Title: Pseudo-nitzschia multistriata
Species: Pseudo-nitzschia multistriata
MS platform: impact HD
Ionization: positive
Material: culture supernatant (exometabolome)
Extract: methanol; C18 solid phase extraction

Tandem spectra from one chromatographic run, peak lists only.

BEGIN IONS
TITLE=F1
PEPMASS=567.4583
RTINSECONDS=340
567.4575 100
565.4779 2
565.2997 1
310.2962 1
282.2644 1
END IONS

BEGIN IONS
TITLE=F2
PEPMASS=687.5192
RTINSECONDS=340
687.5185 100
685.5043 15
685.4374 17
684.5436 1
628.4241 1
627.4371 1
621.5013 1
619.4847 1
540.3908 1
539.3903 2
439.3000 1
404.2409 1
403.2337 4
385.1709 1
306.2409 1
293.1165 1
269.1139 1
255.2105 1
209.0574 1
195.0694 1
123.0025 1
118.0113 1
END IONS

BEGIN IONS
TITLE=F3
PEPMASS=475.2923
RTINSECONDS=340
473.3390 7
419.2252 4
381.1653 2
364.1637 17
363.1597 65
325.2561 2
308.0971 17
307.0936 99
269.0403 4
253.0305 2
252.0283 13
251.0265 100
197.0559 2
193.0558 2
173.0510 2
151.0729 2
147.0838 2
139.0392 2
137.0603 2
124.0520 2
123.0439 2
97.0223 2
END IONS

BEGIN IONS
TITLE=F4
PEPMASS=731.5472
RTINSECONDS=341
731.5472 100
729.5286 71
729.4048 4
729.0226 3
728.5805 7
728.5082 11
728.0145 17
697.5575 8
688.4442 4
687.4423 6
673.4334 2
644.4707 2
483.3225 3
450.2613 2
427.1992 4
385.1696 4
353.1429 3
325.2553 3
255.0984 4
223.0709 4
123.0076 4
111.0424 3
END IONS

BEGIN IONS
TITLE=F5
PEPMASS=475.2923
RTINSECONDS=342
473.3368 22
419.2311 3
365.1669 3
364.1630 18
363.1620 66
325.0996 3
308.0972 20
307.0940 100
269.0359 4
252.0292 16
251.0262 85
207.1124 3
181.0529 2
174.9850 5
173.0480 3
167.0747 3
144.0129 3
139.0380 4
123.0415 4
109.0583 3
97.0201 2
89.0186 2
END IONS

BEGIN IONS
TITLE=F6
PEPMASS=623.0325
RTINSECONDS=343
623.0314 99
621.5080 34
558.0164 32
541.0086 9
540.0021 100
478.9863 7
477.9835 43
475.9898 23
457.9767 9
455.9795 22
415.9631 16
413.9691 15
395.9567 7
393.9576 13
373.9596 5
353.9434 6
351.9478 7
331.9381 12
329.9430 5
291.9233 7
290.9092 6
269.9176 6
END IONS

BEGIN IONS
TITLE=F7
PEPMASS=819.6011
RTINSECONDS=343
819.6022 100
817.6392 8
817.5054 1
816.6317 8
815.6266 4
461.2303 1
427.2104 2
385.1648 1
379.1604 1
357.1393 1
325.2553 1
285.2468 2
284.2489 5
283.2450 6
278.1916 1
233.1669 1
223.0755 1
177.0830 1
158.1239 2
137.0234 1
123.0429 1
123.0048 1
END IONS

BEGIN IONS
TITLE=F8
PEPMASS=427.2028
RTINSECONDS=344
427.2026 100
425.2921 5
425.2031 8
386.1740 5
385.1669 16
351.1602 4
347.2409 8
343.1175 5
295.1300 7
253.1183 5
237.0912 12
195.0723 4
183.0332 6
181.0523 5
179.0448 5
142.9052 25
133.0647 5
130.1214 4
124.0463 4
123.0420 5
123.0035 10
109.0251 5
END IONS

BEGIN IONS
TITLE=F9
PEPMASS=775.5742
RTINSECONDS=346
775.5731 100
773.6043 2
772.6030 2
285.2570 1
284.2495 2
283.2452 2
211.0681 1
END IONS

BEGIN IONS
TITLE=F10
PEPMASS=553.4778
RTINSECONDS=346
553.4779 100
551.6296 5
551.4532 3
551.3521 4
551.2733 1
550.6290 10
550.4595 2
385.2839 2
363.1657 1
351.1642 1
325.1526 1
323.1310 2
279.1071 1
265.1256 2
237.0862 2
195.0736 1
193.0548 2
181.0573 1
177.0596 2
123.0412 2
123.0047 3
99.0375 1
END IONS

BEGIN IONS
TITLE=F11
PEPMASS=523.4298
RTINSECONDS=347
523.4301 100
521.4078 1
267.0997 1
124.0494 1
123.0029 1
121.0220 1
END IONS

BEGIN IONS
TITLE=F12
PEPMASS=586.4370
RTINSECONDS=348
586.4386 12
583.4910 4
558.0145 3
549.4396 3
532.3757 2
531.3771 15
530.3721 36
477.3243 2
476.3136 4
475.3087 34
474.3073 100
419.2465 12
418.2402 51
363.1775 3
362.1747 9
306.1078 8
282.1410 2
197.0573 3
193.0556 2
165.0200 2
138.0571 2
119.0482 3
END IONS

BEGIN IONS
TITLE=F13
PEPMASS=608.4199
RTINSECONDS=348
608.4214 100
606.5170 2
606.4490 2
605.4757 4
605.4243 5
365.1840 2
347.1728 2
323.1393 2
310.2975 2
293.1640 2
293.1202 2
282.2646 2
275.1450 2
263.1428 2
251.1043 3
237.0832 2
235.1083 2
181.1288 2
165.0207 3
153.0208 2
137.0243 2
123.0025 2
END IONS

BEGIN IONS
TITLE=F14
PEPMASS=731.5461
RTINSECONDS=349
731.5460 100
729.5468 1
729.3928 1
728.5770 2
687.4459 1
471.2276 1
283.2406 1
END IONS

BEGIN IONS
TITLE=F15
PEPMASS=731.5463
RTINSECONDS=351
731.5474 100
729.6430 1
729.5804 2
729.5194 2
729.4474 1
728.5776 4
728.4747 1
687.4417 1
471.2366 1
295.1328 1
284.2578 1
283.2464 2
255.1025 1
209.0533 1
137.0221 1
123.0432 1
123.0040 1
END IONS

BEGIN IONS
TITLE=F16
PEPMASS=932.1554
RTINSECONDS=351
932.1542 100
929.6639 3
911.6354 4
853.5948 7
795.5444 8
738.5095 4
737.5090 7
680.4656 4
679.4617 12
622.4263 3
621.4212 7
563.3731 7
505.3316 10
447.2884 9
389.2422 5
331.1999 4
233.1524 5
186.0960 6
175.1040 8
157.0888 5
157.0734 3
117.0521 10
END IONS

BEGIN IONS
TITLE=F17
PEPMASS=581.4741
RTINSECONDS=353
581.4733 100
579.4938 2
579.4541 2
579.3517 1
579.2909 1
578.4736 1
502.3773 3
501.3736 8
457.3440 1
414.3194 1
413.3166 2
307.1563 1
295.1398 1
251.1036 1
237.0911 1
197.0534 1
195.0754 1
163.1190 1
137.0241 1
123.0061 1
102.0868 1
99.0012 1
END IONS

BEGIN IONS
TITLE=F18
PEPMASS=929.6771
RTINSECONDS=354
929.6735 23
911.6370 34
853.5947 39
795.5462 53
738.5047 25
737.5039 64
679.4615 62
621.4203 56
563.3718 60
506.3307 21
505.3284 64
447.2843 30
389.2397 55
233.1511 34
215.1201 26
186.0955 75
175.1039 80
157.0909 38
157.0691 33
117.0530 100
115.0367 28
99.0386 22
END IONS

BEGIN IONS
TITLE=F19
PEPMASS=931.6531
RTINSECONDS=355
931.6518 100
929.6757 4
911.6351 3
854.5862 3
853.5905 6
796.5538 4
795.5510 8
737.5056 7
679.4637 9
621.4158 9
563.3730 8
505.3295 8
447.2868 5
389.2415 5
233.1531 4
215.1203 3
186.0966 4
175.1029 9
157.0885 4
157.0705 5
117.0526 5
115.0352 3
END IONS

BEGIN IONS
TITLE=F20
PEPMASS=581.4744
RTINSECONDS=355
581.4738 100
579.4862 5
579.3073 2
578.4777 2
537.2990 1
503.3777 2
502.3737 9
501.3723 26
458.3485 1
457.3469 2
413.3150 2
353.1459 1
325.1134 1
323.1309 1
311.1314 1
307.1411 1
237.0876 2
235.1096 1
195.0718 1
166.0650 1
137.0192 1
123.0425 1
END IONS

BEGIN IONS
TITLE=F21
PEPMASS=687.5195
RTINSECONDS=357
687.5184 100
685.4366 90
685.3672 2
684.5511 17
683.5554 2
603.3135 9
590.4328 5
589.4294 16
457.3378 2
381.1823 2
330.1471 2
329.1489 3
295.1341 2
255.1008 3
237.0891 2
211.0709 3
209.0529 3
181.0567 4
163.0413 2
137.0239 3
123.0046 2
122.0586 2
END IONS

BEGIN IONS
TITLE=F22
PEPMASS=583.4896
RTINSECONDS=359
583.4892 100
581.4739 15
503.3742 1
502.3745 2
501.3721 8
END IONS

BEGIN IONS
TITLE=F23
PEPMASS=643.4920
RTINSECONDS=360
643.4907 100
641.5210 1
641.4781 1
641.3830 1
640.5186 2
531.3608 1
197.0505 1
END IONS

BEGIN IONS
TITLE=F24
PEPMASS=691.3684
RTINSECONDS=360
691.3679 100
689.5256 5
689.3969 2
688.5226 3
687.5195 2
603.3222 1
591.4279 1
572.4141 1
571.4156 3
381.1730 1
335.1648 2
309.1142 1
297.1147 1
295.1326 1
267.1001 1
255.1018 1
237.0891 2
221.0913 1
197.0555 1
184.0421 1
181.0536 1
123.0053 2
END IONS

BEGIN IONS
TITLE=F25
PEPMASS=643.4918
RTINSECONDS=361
643.4919 100
641.5280 2
641.3823 1
641.3472 1
640.5217 5
531.3607 1
329.1435 1
123.0045 1
END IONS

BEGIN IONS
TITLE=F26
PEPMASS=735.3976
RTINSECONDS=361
735.3952 100
733.5500 8
733.4020 2
732.5494 14
731.5562 2
647.3365 2
635.4565 2
496.2636 1
439.1881 2
409.2116 1
403.1818 3
343.1648 1
325.2636 3
309.2620 4
297.2651 1
269.2281 2
251.1064 1
239.1090 2
237.0873 3
177.0583 1
137.0199 2
107.9244 2
END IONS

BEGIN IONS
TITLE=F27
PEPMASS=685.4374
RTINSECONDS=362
685.4412 100
683.5474 53
683.4484 3
683.3365 3
682.5537 7
682.4680 4
647.3554 3
590.4274 2
589.4252 6
309.2697 2
297.1112 3
283.2549 2
221.0922 2
210.1025 2
209.0518 3
197.0530 3
195.0735 5
193.0965 2
181.0542 4
144.0150 2
137.0250 2
123.0045 6
END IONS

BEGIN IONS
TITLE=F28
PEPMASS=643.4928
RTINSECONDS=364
643.4903 100
641.5271 36
641.4818 41
641.3870 23
640.5199 63
505.3354 7
440.2994 6
439.2981 6
389.2394 6
341.1447 7
329.1423 6
323.1284 6
309.1491 6
295.1314 7
255.1004 6
237.0889 10
209.0540 7
197.0511 14
173.0506 6
166.0628 6
123.0051 7
109.0245 6
END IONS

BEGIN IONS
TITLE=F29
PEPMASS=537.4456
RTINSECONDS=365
537.4475 100
535.3887 2
535.3219 2
535.2825 3
498.2743 5
497.2735 12
457.3431 2
441.2115 4
419.2292 3
364.1643 5
363.1617 15
308.0988 5
307.0951 13
282.2653 7
271.1683 4
265.0872 4
251.1019 2
251.0269 6
237.0837 3
203.0773 2
195.0724 3
193.0606 2
END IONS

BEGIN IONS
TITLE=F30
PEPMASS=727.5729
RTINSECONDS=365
727.5731 100
725.5740 5
724.5155 1
688.4373 1
687.4424 8
686.4427 21
685.4398 45
665.4579 1
633.4544 2
552.3310 1
496.2624 1
381.1767 2
283.2844 2
255.0994 1
253.1190 2
251.1064 1
225.2362 1
223.0743 1
209.0553 2
197.0515 3
195.0702 1
123.0036 1
END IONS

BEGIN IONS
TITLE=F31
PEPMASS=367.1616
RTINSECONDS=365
367.1579 68
365.1802 48
309.1206 47
305.1561 39
295.1374 52
284.2759 55
281.1075 44
251.0998 45
238.0880 52
237.0867 100
235.1094 41
221.0904 41
219.0740 42
209.0553 44
195.0751 40
195.0370 59
193.0567 61
169.0543 51
121.0260 39
END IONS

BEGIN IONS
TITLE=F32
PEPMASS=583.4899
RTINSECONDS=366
583.4895 100
581.4748 11
581.3557 1
581.2825 1
579.9343 1
501.3722 1
411.2026 1
327.1314 1
323.1330 2
311.1302 1
309.1549 1
295.1455 1
267.1004 1
251.1074 1
237.0880 1
223.0674 1
209.0554 1
193.0556 1
181.0573 2
137.0207 1
123.0045 2
90.0463 1
END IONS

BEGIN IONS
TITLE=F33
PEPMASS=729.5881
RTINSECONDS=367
729.5875 100
727.5745 17
727.4369 1
727.3262 1
694.5662 1
693.5633 1
688.4427 1
687.4408 3
686.4440 15
685.4375 18
633.4552 1
425.2141 1
399.1911 1
397.1689 1
385.1704 1
367.1980 1
237.0877 1
197.0487 1
195.0770 1
193.0555 1
181.0537 1
123.0071 1
END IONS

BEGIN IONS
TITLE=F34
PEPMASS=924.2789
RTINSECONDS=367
445.1181 10
431.0793 6
430.0768 11
429.0811 23
375.0677 7
373.0706 17
372.0903 15
371.0901 35
360.0137 14
359.0175 45
357.0560 21
356.0564 25
355.0584 100
300.0488 20
299.0467 33
297.0629 12
285.9934 7
284.9929 17
239.0718 6
225.0217 7
223.0388 11
167.0249 7
END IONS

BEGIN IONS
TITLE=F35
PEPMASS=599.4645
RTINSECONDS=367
599.4645 100
597.4979 9
597.3633 4
597.3035 4
596.4943 31
596.3471 2
579.9309 1
563.4646 2
325.1427 1
311.1356 1
281.0773 1
267.2099 1
255.1005 1
251.1058 2
237.0864 3
196.0722 1
193.0540 2
181.0538 2
125.0545 1
124.0501 15
123.0050 3
122.0581 4
END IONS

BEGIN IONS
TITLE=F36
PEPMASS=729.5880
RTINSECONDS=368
729.5892 100
727.5682 5
727.5162 1
727.4551 1
727.4124 1
726.5570 1
726.4732 1
693.5735 1
687.4497 2
686.4410 10
685.4354 14
387.1821 1
383.1928 1
339.1278 1
329.1434 1
311.1348 1
255.0998 1
253.0808 1
239.0714 1
167.0729 1
138.0282 1
123.0034 1
END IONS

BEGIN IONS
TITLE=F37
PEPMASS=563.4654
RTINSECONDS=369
563.4594 4
561.4483 2
561.4007 2
507.4050 2
293.1587 4
265.1613 2
255.1036 1
238.0948 9
237.0901 58
219.0770 4
211.0978 1
210.0957 11
209.0923 100
192.0821 1
191.0791 7
181.0940 3
181.0215 7
163.0799 1
163.0098 1
153.0224 9
123.0060 1
111.0045 3
END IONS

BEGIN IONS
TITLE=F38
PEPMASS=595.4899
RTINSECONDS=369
595.4908 100
593.4828 5
593.3568 1
593.3003 1
592.5004 2
347.1650 1
325.1572 1
310.2990 1
283.2486 2
237.0900 4
223.0720 1
221.1268 1
209.0914 3
199.0675 1
195.0734 3
193.0558 2
181.0544 2
137.0232 2
124.0516 6
123.0634 1
123.0060 2
122.0597 6
END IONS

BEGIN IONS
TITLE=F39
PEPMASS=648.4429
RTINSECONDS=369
648.4432 100
646.5089 14
645.5054 25
645.3499 10
622.4282 10
621.4120 28
563.3674 17
505.3322 24
467.3065 16
447.2867 31
438.7858 12
438.2839 14
409.2523 21
311.1279 12
293.1201 10
237.0888 17
197.0510 11
175.1056 27
157.0917 11
157.0721 10
137.0210 11
117.0529 27
END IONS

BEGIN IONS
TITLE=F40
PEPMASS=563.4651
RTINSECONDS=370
563.4617 5
561.4482 2
561.3941 1
507.3979 2
293.1598 4
265.1609 2
255.1026 1
238.0943 9
237.0903 61
219.0773 3
210.0958 14
209.0923 100
192.0845 1
191.0795 6
181.0933 2
181.0211 7
153.0217 8
149.0641 1
135.0094 2
125.0216 1
123.0047 1
111.0046 3
END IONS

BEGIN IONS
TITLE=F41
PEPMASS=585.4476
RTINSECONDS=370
585.4471 100
583.4895 18
583.4303 2
583.3033 1
582.4834 1
579.9337 1
565.9073 1
530.3886 2
529.3863 7
329.1451 1
325.1479 1
311.1291 2
255.0985 1
251.1046 1
237.0882 1
209.0535 1
197.0491 1
181.0521 1
175.0424 1
163.0406 1
137.0249 1
108.0394 1
END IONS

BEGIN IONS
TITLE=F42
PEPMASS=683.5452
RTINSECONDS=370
683.5447 100
681.5505 2
681.4182 1
681.3784 1
680.5513 1
664.4611 1
663.4540 1
649.5438 1
608.3940 1
607.3895 1
552.3272 1
551.3274 3
496.2584 1
495.2599 2
439.1978 1
325.1471 1
255.0979 1
238.0921 1
237.0897 2
209.0544 1
181.0555 1
123.0031 2
END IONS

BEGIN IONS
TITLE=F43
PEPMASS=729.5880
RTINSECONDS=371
729.5870 100
727.5746 1
727.4387 1
688.4420 1
687.4426 2
686.4406 10
685.4391 14
417.1946 1
329.1448 1
253.1199 1
237.0877 1
181.0539 1
END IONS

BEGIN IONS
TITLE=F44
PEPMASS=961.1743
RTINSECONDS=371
961.1737 100
912.6304 3
911.6378 4
853.5912 7
795.5430 8
737.5059 4
680.4595 4
679.4590 13
621.4174 7
564.3823 5
563.3728 8
505.3264 5
448.2942 4
447.2909 8
389.2373 3
291.2051 4
233.1532 4
215.1199 5
186.0974 4
175.1038 4
157.0900 5
117.0516 8
END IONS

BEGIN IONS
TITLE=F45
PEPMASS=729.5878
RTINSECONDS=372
729.5874 100
727.5776 2
727.4837 1
726.5893 1
726.4533 1
703.4473 1
693.5702 1
687.4429 4
686.4414 16
685.4355 21
387.1779 1
329.1425 1
255.1027 1
253.0880 1
237.0888 2
209.0543 1
197.0491 2
195.0719 1
193.0559 1
181.0548 1
137.0209 1
123.0040 1
END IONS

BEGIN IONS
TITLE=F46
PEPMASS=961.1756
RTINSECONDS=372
961.1736 100
958.6924 3
911.6402 4
854.5928 4
853.5859 6
796.5458 3
795.5571 5
737.5021 8
679.4623 8
622.4150 4
621.4180 10
563.3722 7
505.3296 5
447.2851 7
389.2436 4
331.1992 3
235.1340 4
233.1533 5
186.0970 6
175.1029 5
157.0890 3
117.0527 7
END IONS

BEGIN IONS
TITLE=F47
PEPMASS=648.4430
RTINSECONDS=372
648.4423 100
646.5123 8
645.5015 16
621.4120 17
563.3756 10
554.8718 7
505.3280 11
467.8053 8
467.3052 13
447.2866 14
438.7811 9
438.2804 13
409.2563 11
389.2454 14
380.7354 8
380.2333 12
371.2297 8
351.2140 7
269.2290 9
175.1038 7
157.0914 6
117.0533 11
END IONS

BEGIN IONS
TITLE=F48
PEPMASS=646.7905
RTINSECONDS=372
644.4967 81
643.4916 100
621.4152 38
563.3768 22
505.3277 26
496.3324 13
467.8055 10
467.3023 22
447.2830 29
409.2578 26
389.2394 24
380.7427 10
371.2334 15
313.1776 12
269.2256 19
255.2143 15
244.1453 10
233.1522 17
215.1199 14
197.0513 13
175.1054 21
117.0514 20
END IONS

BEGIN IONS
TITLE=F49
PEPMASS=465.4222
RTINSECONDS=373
465.4215 100
463.2843 10
463.2587 8
299.0414 4
297.1223 6
291.1399 5
279.1429 5
277.0849 5
253.1131 6
236.0715 5
235.0751 4
223.0708 5
221.0924 4
193.0581 8
191.0425 7
183.0362 5
179.0380 6
124.0513 5
123.0035 12
115.0365 4
108.0389 4
81.0237 4
END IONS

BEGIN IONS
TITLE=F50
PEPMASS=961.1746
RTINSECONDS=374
961.1771 100
911.6400 3
854.5991 5
853.5909 6
796.5509 4
795.5434 6
737.5042 7
679.4603 6
621.4174 7
563.3765 5
505.3363 4
447.2905 7
389.2451 3
291.1980 3
244.1456 5
233.1516 3
215.1192 4
186.0947 3
175.1032 4
157.0908 5
157.0737 3
117.0520 3
END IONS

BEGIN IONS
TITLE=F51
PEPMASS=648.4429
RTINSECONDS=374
648.4422 100
646.5065 9
645.4957 10
621.4164 18
563.3712 9
505.3326 13
496.3254 5
467.2973 10
447.2835 20
409.2596 16
390.2409 5
389.2422 14
351.7120 8
351.2122 5
331.1977 8
269.2245 5
186.0965 9
175.1046 6
123.0056 6
117.0522 10
99.0403 6
86.9993 5
END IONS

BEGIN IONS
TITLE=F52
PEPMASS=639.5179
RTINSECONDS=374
639.5181 100
637.5009 4
505.3316 1
409.2511 1
338.1504 1
329.1464 1
323.1321 1
311.1297 1
307.1376 1
293.1561 1
267.1029 1
193.0541 1
137.0224 1
123.0031 1
END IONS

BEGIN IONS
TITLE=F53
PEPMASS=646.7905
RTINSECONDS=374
644.5383 30
644.4904 26
643.5329 39
643.4883 30
621.4180 62
563.3716 100
505.3330 58
496.8283 42
496.3235 27
467.8022 26
447.2899 52
438.7854 27
438.2807 32
409.2598 38
389.2409 55
380.2417 39
331.1984 31
313.1851 22
255.2101 23
186.0973 34
175.1052 41
117.0531 55
END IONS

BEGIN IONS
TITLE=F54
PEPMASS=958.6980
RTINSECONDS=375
911.6282 27
853.5932 53
795.5435 51
738.5081 25
737.5045 63
680.4706 35
679.4612 71
622.4192 32
621.4210 81
563.3720 59
505.3303 47
447.2901 51
389.2401 48
233.1530 44
215.1248 44
186.0968 68
175.1041 76
157.0887 34
157.0718 29
117.0530 100
115.0372 30
99.0378 40
END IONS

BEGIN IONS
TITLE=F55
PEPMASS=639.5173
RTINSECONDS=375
639.5175 100
637.5223 1
636.5261 1
256.2172 1
END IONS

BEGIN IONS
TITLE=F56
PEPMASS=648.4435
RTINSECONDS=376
648.4461 100
646.4675 10
645.4990 10
621.4221 15
563.3711 18
506.3313 11
505.3230 11
467.3030 16
447.2863 25
438.2796 19
409.2562 28
389.2406 31
371.2232 12
351.2145 9
313.1866 10
297.2642 13
255.2123 11
197.0507 9
175.1022 12
157.0711 19
123.0035 9
117.0505 10
END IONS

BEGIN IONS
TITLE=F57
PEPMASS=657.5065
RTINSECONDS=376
657.5070 100
655.5513 3
655.5000 4
655.3756 2
654.5363 7
621.5104 1
467.3360 2
398.1844 1
351.1619 1
335.1707 1
330.1538 1
295.0944 1
279.1399 1
271.0946 1
267.0992 1
255.1039 1
209.0530 1
195.0729 1
181.0556 1
133.0499 1
123.0038 2
118.0850 1
END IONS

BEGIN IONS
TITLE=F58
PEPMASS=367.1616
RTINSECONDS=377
365.2603 25
365.1856 51
365.1422 41
309.1505 58
237.0900 74
223.0691 24
209.0528 49
195.0771 32
193.0557 46
183.0338 52
181.0587 45
179.0728 27
179.0386 100
164.0522 21
153.0226 24
123.0045 61
END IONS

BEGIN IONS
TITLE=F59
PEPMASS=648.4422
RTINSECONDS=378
648.4440 100
646.4691 13
645.5011 14
645.3454 9
622.4236 11
621.4124 15
563.3696 12
505.3301 23
467.8007 11
447.2862 20
438.2840 14
409.2629 8
389.2401 17
380.2369 8
351.2070 7
341.1461 8
297.2593 17
209.0524 9
186.0954 14
175.1060 12
157.0714 10
117.0534 12
END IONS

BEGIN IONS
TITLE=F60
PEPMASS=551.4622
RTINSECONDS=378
551.4616 100
549.4459 10
549.2780 1
447.2640 1
363.1657 2
335.1644 2
323.1273 1
311.1318 2
309.1091 1
295.1054 1
293.1259 1
279.1372 1
271.0944 1
251.1006 2
237.0909 2
235.1069 2
223.0707 1
197.0542 2
191.0388 1
137.0232 1
123.0032 3
98.9433 1
END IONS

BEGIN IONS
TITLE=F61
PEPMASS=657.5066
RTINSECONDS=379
657.5060 100
655.5460 36
655.4945 19
655.3663 18
654.5336 60
621.5021 21
369.1844 8
367.1949 8
357.1394 8
353.1472 8
337.1464 8
329.1421 13
323.1352 11
309.1437 8
281.2309 19
279.1294 12
251.0966 8
237.0847 13
211.0722 13
209.0544 8
181.0517 14
123.0027 18
END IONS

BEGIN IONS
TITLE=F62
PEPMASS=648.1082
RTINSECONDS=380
648.1089 100
646.4788 26
645.4937 36
644.5435 31
621.4185 38
563.3711 23
505.3325 36
496.3269 45
467.3047 28
447.2835 50
438.2795 21
389.2456 27
339.1268 27
331.1904 24
329.1436 30
297.2571 36
273.1651 22
269.2286 25
207.0774 24
181.0543 29
175.1032 33
117.0524 24
END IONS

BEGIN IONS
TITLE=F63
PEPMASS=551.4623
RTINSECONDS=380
551.4626 100
549.4478 19
549.3604 4
549.2767 2
491.2989 2
491.2563 2
363.1657 3
311.1321 2
267.1062 2
253.0838 3
251.1063 3
237.0879 3
199.0711 2
198.0556 2
197.0530 3
195.0718 3
194.0653 2
192.0794 2
183.0327 2
137.0219 3
123.0043 4
102.0505 2
END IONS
